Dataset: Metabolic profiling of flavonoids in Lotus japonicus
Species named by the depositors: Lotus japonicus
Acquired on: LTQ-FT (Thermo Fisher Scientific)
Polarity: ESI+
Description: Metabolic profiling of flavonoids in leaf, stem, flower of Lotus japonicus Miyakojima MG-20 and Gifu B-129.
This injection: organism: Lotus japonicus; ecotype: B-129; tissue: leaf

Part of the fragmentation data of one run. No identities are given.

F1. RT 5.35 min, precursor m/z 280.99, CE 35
mz = [239.82, 257.44];
h = [1000, 63];

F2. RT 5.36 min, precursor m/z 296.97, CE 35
mz = [255.60];
h = [1000];

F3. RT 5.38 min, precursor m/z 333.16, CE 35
mz = [287.13, 288.13, 304.71, 312.69, 321.33];
h = [1000, 147, 113, 231, 72];

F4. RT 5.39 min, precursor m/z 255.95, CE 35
mz = [214.96];
h = [1000];

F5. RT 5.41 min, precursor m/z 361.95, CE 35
mz = [214.98, 260.96, 273.15, 315.05, 316.08, 317.09, 320.02, 332.80, 334.94, 337.34, 338.18, 339.12, 340.04, 340.91, 341.82, 342.84, 345.16, 346.22, 347.10, 348.55, 349.66, 350.73, 351.82, 352.72, 353.73, 357.61, 358.54];
h = [132, 84, 40, 227, 132, 138, 51, 271, 53, 136, 109, 366, 865, 203, 86, 43, 42, 131, 232, 1000, 191, 118, 42, 68, 63, 92, 53];

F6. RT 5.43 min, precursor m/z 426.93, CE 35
mz = [198.99, 214.90, 312.92, 380.25, 381.99, 382.81, 384.95, 389.63, 390.95, 397.05, 398.86, 402.61, 403.69, 404.94, 405.84, 406.99, 407.93, 410.98, 411.67, 412.63, 413.60, 414.60, 415.98, 417.21, 418.17, 418.88, 421.76, 424.81];
h = [182, 356, 818, 81, 81, 93, 132, 120, 79, 114, 111, 191, 152, 1000, 237, 136, 80, 122, 492, 460, 344, 84, 176, 188, 143, 203, 75, 72];

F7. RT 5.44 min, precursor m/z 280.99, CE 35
mz = [239.83, 257.55];
h = [1000, 51];

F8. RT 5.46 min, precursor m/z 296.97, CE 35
mz = [255.65];
h = [1000];

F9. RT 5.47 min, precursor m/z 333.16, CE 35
mz = [287.16, 288.15, 291.73, 304.74, 312.77, 321.53];
h = [1000, 166, 494, 106, 119, 51];

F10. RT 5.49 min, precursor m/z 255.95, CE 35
mz = [215.01, 215.97, 234.95];
h = [1000, 51, 68];

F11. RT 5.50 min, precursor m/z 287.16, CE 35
mz = [215.06, 239.85, 240.94, 245.13, 245.81, 246.68, 263.38, 265.97, 266.84, 273.70, 275.10];
h = [40, 152, 49, 203, 1000, 50, 66, 190, 80, 45, 51];

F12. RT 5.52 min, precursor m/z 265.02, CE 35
mz = [223.90, 224.90, 241.73];
h = [1000, 128, 153];

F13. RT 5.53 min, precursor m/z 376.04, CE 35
mz = [307.95, 309.07, 334.92];
h = [1000, 123, 149];

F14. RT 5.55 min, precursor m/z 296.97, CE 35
mz = [255.59, 276.18];
h = [1000, 42];

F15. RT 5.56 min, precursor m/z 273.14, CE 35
mz = [225.93, 229.93, 230.95, 231.83, 232.90, 249.85, 251.52, 252.81, 254.92, 260.06];
h = [46, 106, 423, 1000, 75, 77, 123, 57, 65, 44];

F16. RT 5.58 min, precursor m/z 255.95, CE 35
mz = [112.87, 213.90, 214.91, 215.93];
h = [52, 178, 1000, 51];

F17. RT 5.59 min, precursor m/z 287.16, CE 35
mz = [185.12, 186.37, 212.90, 215.17, 227.01, 229.00, 231.00, 240.88, 245.13, 245.93, 246.90, 269.32, 275.35, 278.91];
h = [40, 81, 608, 111, 81, 46, 57, 103, 347, 1000, 311, 161, 163, 57];

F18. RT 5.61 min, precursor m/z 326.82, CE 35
mz = [113.00, 212.99, 232.93, 251.00, 258.84, 264.12, 269.27, 280.64, 282.04, 283.94, 284.88, 288.74, 290.85, 308.20, 309.20];
h = [1000, 80, 118, 51, 134, 44, 61, 541, 132, 88, 113, 100, 82, 242, 81];

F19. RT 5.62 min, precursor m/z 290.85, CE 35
mz = [206.82];
h = [1000];

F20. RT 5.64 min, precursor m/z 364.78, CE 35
mz = [280.75, 318.81];
h = [1000, 44];

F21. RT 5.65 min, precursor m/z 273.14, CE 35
mz = [112.88, 114.86, 212.76, 226.86];
h = [745, 793, 44, 1000];

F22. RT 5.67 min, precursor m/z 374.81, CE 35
mz = [290.76, 307.97];
h = [1000, 147];

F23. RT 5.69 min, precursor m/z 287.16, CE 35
mz = [106.98, 114.95, 129.10, 159.14, 213.05, 214.99, 219.03, 240.97, 268.96];
h = [200, 278, 220, 570, 1000, 394, 896, 483, 393];

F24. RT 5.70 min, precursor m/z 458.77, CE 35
mz = [206.86, 290.68, 374.53];
h = [100, 1000, 290];

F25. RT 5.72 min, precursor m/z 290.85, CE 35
mz = [206.83];
h = [1000];

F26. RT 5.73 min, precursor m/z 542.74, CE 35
mz = [290.77, 374.50, 458.41, 459.51];
h = [85, 54, 1000, 44];

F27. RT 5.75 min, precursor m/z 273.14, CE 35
mz = [112.91, 114.93, 187.94, 226.98, 253.98];
h = [387, 498, 74, 1000, 40];

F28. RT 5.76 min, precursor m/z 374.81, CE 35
mz = [290.76];
h = [1000];

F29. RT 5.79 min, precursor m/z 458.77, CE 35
mz = [206.89, 290.72, 324.98, 374.56];
h = [94, 1000, 90, 259];

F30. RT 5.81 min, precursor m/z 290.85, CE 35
mz = [206.86];
h = [1000];

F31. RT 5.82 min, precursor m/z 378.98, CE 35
mz = [208.95, 210.00, 248.04, 292.82, 293.85, 294.79, 309.91, 310.91, 311.94];
h = [1000, 50, 147, 80, 70, 229, 652, 91, 167];

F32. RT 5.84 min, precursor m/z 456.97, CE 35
mz = [324.91];
h = [1000];

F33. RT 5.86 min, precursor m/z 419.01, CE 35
mz = [209.03, 286.94, 400.98];
h = [76, 1000, 73];

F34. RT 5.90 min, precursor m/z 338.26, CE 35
mz = [249.06];
h = [1000];

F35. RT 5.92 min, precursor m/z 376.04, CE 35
mz = [307.99, 309.02];
h = [1000, 130];

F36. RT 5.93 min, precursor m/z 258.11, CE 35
mz = [104.07, 105.10];
h = [1000, 58];

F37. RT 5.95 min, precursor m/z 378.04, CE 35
mz = [309.22, 310.01, 311.01];
h = [197, 1000, 159];

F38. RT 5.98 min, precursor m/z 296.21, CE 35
mz = [104.06, 207.10, 208.23, 237.08, 249.21, 250.09];
h = [79, 1000, 48, 61, 59, 256];

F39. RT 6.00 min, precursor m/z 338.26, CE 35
mz = [249.01];
h = [1000];

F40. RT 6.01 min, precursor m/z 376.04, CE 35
mz = [307.95, 308.93];
h = [1000, 122];

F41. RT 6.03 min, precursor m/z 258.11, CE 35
mz = [104.09, 105.08];
h = [1000, 65];

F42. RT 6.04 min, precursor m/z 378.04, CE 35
mz = [307.98, 309.22, 310.00, 311.06];
h = [49, 217, 1000, 111];

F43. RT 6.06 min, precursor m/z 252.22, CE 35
mz = [90.04, 106.08, 173.05, 173.98, 175.05, 207.06, 208.07, 234.04];
h = [159, 166, 43, 52, 115, 1000, 80, 90];

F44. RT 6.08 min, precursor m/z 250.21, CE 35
mz = [101.05, 115.00, 117.08, 173.00, 174.03, 175.07, 230.89];
h = [49, 313, 100, 1000, 92, 66, 56];

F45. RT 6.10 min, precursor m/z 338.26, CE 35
mz = [249.03, 296.03, 297.13];
h = [1000, 249, 73];

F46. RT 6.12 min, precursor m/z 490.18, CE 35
mz = [148.01, 296.06, 297.15, 313.64, 427.25, 442.94];
h = [1000, 781, 51, 63, 59, 40];

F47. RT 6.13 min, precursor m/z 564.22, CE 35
mz = [254.89, 416.73];
h = [1000, 469];

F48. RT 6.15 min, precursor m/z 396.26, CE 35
mz = [130.06, 148.00, 249.12, 377.95];
h = [82, 1000, 489, 114];

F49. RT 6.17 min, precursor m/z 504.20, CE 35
mz = [148.06, 357.00];
h = [1000, 51];

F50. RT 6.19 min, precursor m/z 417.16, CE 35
mz = [148.11, 162.94, 254.94, 319.17, 320.10, 325.02];
h = [50, 116, 1000, 112, 43, 43];

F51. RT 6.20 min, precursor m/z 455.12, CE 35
mz = [156.99, 205.24, 207.01, 248.19, 258.06, 279.00, 293.12, 294.09, 298.26, 299.94, 304.22, 307.24, 308.16, 309.05, 319.05, 322.23, 354.12, 355.68, 356.70, 357.36, 358.26, 364.37, 407.20, 409.07, 435.90, 436.79, 438.01, 439.30];
h = [79, 111, 117, 64, 61, 60, 1000, 120, 58, 57, 55, 228, 99, 493, 194, 76, 96, 70, 356, 128, 58, 102, 70, 219, 426, 776, 83, 73];
